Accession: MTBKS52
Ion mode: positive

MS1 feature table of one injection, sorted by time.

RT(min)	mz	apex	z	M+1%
17.96	451.796	3.3e1	-	-
17.96	412.773	2.9e1	-	-
17.97	171.996	6.4e1	-	-
17.97	310.854	6.4e1	-	-
17.98	350.866	2.8e1	-	-
17.98	230.903	1.6e1	-	-
17.99	111.023	9.4e1	-	-
17.99	414.755	7.7e1	-	-
18.00	185.966	8.5e1	-	-
18.00	134.478	2.7e1	-	-
18.00	100.508	2.5e1	-	-
18.00	457.774	2.3e1	-	-
18.00	500.736	1.8e1	-	-
18.00	186.965	1.1e2	-	-
18.00	155.992	3.4e1	-	-
18.00	416.760	2.5e1	-	-
18.00	426.856	2.4e1	-	-
18.01	259.894	4.1e1	-	-
18.01	125.473	2.7e1	-	-
18.01	137.987	2.5e1	-	-
18.01	335.871	2.1e1	-	-
18.01	117.936	1.6e1	-	-
18.02	165.451	5.4e1	-	-
18.02	143.962	4.3e1	-	-
18.02	607.669	2.9e1	-	-
18.02	136.466	1.9e1	-	-
18.02	103.958	1.7e1	-	-
18.02	559.677	1.3e1	-	-
18.03	169.982	3.5e1	-	-
18.03	264.878	1.3e1	-	-
18.04	149.964	3.8e1	-	-
18.04	145.993	1.9e1	-	-
18.05	139.966	7.4e1	-	-
18.05	338.843	5.9e1	-	-
18.05	383.806	9.1e0	-	-
18.05	287.894	1.0e2	-	-
18.06	332.869	2.2e1	-	-
18.06	144.940	1.8e1	-	-
18.06	166.454	1.2e1	-	-
18.07	115.968	5.1e1	-	-
18.07	125.966	1.4e1	-	-
18.08	538.723	1.0e1	-	-
18.09	427.803	1.2e1	-	-
18.10	131.944	2.9e1	-	-
18.10	339.864	1.7e1	-	-
18.11	133.928	7.3e0	-	-
18.11	159.974	7.9e1	-	-
18.11	145.927	2.2e1	-	-
18.11	134.479	1.5e1	-	-
18.12	126.971	2.1e1	-	-
18.13	174.954	8.1e0	-	-
18.15	412.775	1.9e1	-	-
18.15	751.536	5.1e0	-	-
18.16	338.855	4.1e1	-	-
18.16	145.955	1.9e1	-	-
18.16	100.509	1.6e1	-	-
18.16	125.475	1.3e1	-	-
18.16	339.814	8.9e0	-	-
18.16	174.954	8.1e0	-	-
18.17	134.485	1.1e1	-	-
18.17	307.874	9.1e0	-	-
18.17	196.007	6.1e0	-	-
18.18	408.794	3.5e1	-	-
18.18	156.979	2.9e1	-	-
18.18	318.790	1.7e1	-	-
18.20	142.970	5.6e1	-	-
18.20	262.863	1.7e1	-	-
18.20	112.017	1.5e1	-	-
18.20	160.974	8.1e0	-	-
18.20	122.969	8.1e0	-	-
18.22	291.851	1.3e1	-	-
18.22	108.965	7.1e0	-	-
18.22	110.018	4.8e1	-	-
18.23	246.867	7.0e1	-	-
18.23	114.970	4.1e1	-	-
18.24	306.868	1.5e1	-	-
18.24	424.770	5.1e0	-	-
18.26	583.691	5.1e0	-	-
18.27	186.967	6.0e1	-	-
18.28	356.873	6.4e0	-	-
18.29	263.875	1.9e1	-	-
18.29	184.991	1.2e1	-	-
18.30	145.931	2.7e1	-	-
18.31	143.965	4.3e1	-	-
18.31	131.978	1.8e1	-	-
18.32	137.971	8.6e0	-	-
18.34	156.971	1.1e1	-	-
18.35	258.893	5.8e1	-	-
18.35	171.999	1.0e1	-	-
18.36	193.932	6.7e1	-	-
18.36	182.986	4.6e1	-	-
18.36	118.946	1.6e1	-	-
18.38	352.869	7.5e0	-	-
18.38	160.973	6.4e0	-	-
18.38	217.860	6.1e0	-	-
18.39	139.969	4.2e1	-	-
18.39	100.933	1.2e1	-	-
18.39	277.900	5.1e0	-	-
18.39	101.969	3.0e0	-	-
18.40	114.970	3.7e1	-	-
18.42	246.863	2.9e1	-	-
18.42	140.965	7.8e0	-	-
18.42	146.997	4.3e0	-	-
18.43	130.970	7.6e1	-	-
18.43	126.973	8.1e0	-	-
18.43	153.956	7.1e0	-	-
18.43	135.944	1.5e1	-	-
18.43	464.723	4.1e0	-	-
18.43	695.624	2.0e0	-	-
18.44	638.604	3.0e0	-	-
18.45	117.935	2.8e1	-	-
18.46	111.979	1.9e1	-	-
18.46	111.016	1.2e1	-	-
18.47	115.977	1.5e1	-	-
18.47	163.946	1.0e1	-	-
18.47	137.966	9.9e0	-	-
18.49	452.750	3.0e0	-	-
18.52	126.969	6.1e0	-	-
18.53	115.970	1.5e1	-	-
18.54	124.960	6.1e0	-	-
18.54	186.961	3.2e1	-	-
18.54	681.647	3.0e0	-	-
18.55	143.969	3.6e1	-	-
18.55	107.957	1.5e1	-	-
18.55	157.038	7.1e0	-	-
18.56	131.981	7.1e0	-	-
18.56	187.960	6.1e0	-	-
18.56	318.810	5.1e0	-	-
18.57	145.937	4.7e1	-	-
18.57	275.877	6.1e0	-	-
18.59	111.980	1.2e1	-	-
18.60	103.960	8.1e0	-	-
18.60	311.867	4.1e0	-	-
18.60	279.843	2.0e0	-	-
18.62	139.969	2.2e1	-	-
18.62	134.962	4.1e0	-	-
18.63	142.963	2.4e1	-	-
18.63	211.942	4.1e0	-	-
18.64	158.968	9.4e1	-	-
18.64	275.890	9.1e0	-	-
18.64	131.945	5.4e0	-	-
18.65	107.953	2.0e1	-	-
18.65	338.834	1.6e1	-	-
18.65	116.951	3.0e0	-	-
18.66	182.978	1.6e1	-	-
18.66	141.003	6.1e0	-	-
18.68	111.970	8.1e0	-	-
18.69	111.023	9.6e0	-	-
18.69	239.912	3.0e0	-	-
18.71	143.962	3.2e1	-	-
18.71	118.945	5.8e1	-	-
18.71	414.768	8.2e0	-	-
18.72	130.971	4.9e1	-	-
18.72	193.932	2.5e1	-	-
18.72	116.946	4.1e0	-	-
18.73	149.957	7.1e0	-	-
18.75	129.038	5.1e0	-	-
18.75	144.954	2.4e0	-	-
18.77	118.948	5.2e1	-	-
18.77	142.964	2.8e1	-	-
18.77	103.960	3.0e0	-	-
18.79	100.925	1.0e1	-	-
18.79	236.956	7.1e0	-	-
18.82	135.953	3.0e1	-	-
18.82	143.964	2.9e1	-	-
18.82	139.969	2.2e1	-	-
18.83	195.936	6.1e0	-	-
18.84	112.955	6.1e0	-	-
18.85	145.975	8.2e0	-	-
18.86	128.957	3.5e1	-	-
18.86	117.938	3.4e1	-	-
18.86	100.937	1.5e1	-	-
18.86	149.037	1.1e1	-	-
18.87	105.966	4.1e0	-	-
18.88	138.975	4.1e0	-	-
18.89	100.932	1.8e1	-	-
18.90	119.945	4.1e0	-	-
18.91	139.966	1.7e1	-	-
18.91	108.956	5.1e0	-	-
18.92	105.952	7.1e0	-	-
18.93	186.963	2.5e1	-	-
18.94	114.945	3.6e0	-	-
18.96	135.952	3.5e1	-	-
18.98	117.941	3.5e1	-	-
18.98	114.968	9.1e0	-	-
18.98	109.956	2.0e0	-	-
18.99	145.935	4.1e1	-	-
18.99	101.971	4.1e0	-	-
19.01	157.052	3.2e0	-	-
19.01	115.933	3.0e0	-	-
19.03	195.917	9.1e0	-	-
19.03	134.956	3.0e0	-	-
19.04	146.945	1.5e1	-	-
19.04	363.800	5.6e0	-	-
19.06	151.948	4.1e0	-	-
19.07	145.940	3.9e1	-	-
19.08	113.967	6.7e1	-	-
19.08	158.968	5.8e1	-	-
19.09	112.956	6.1e0	-	-
19.09	159.994	5.1e0	-	-
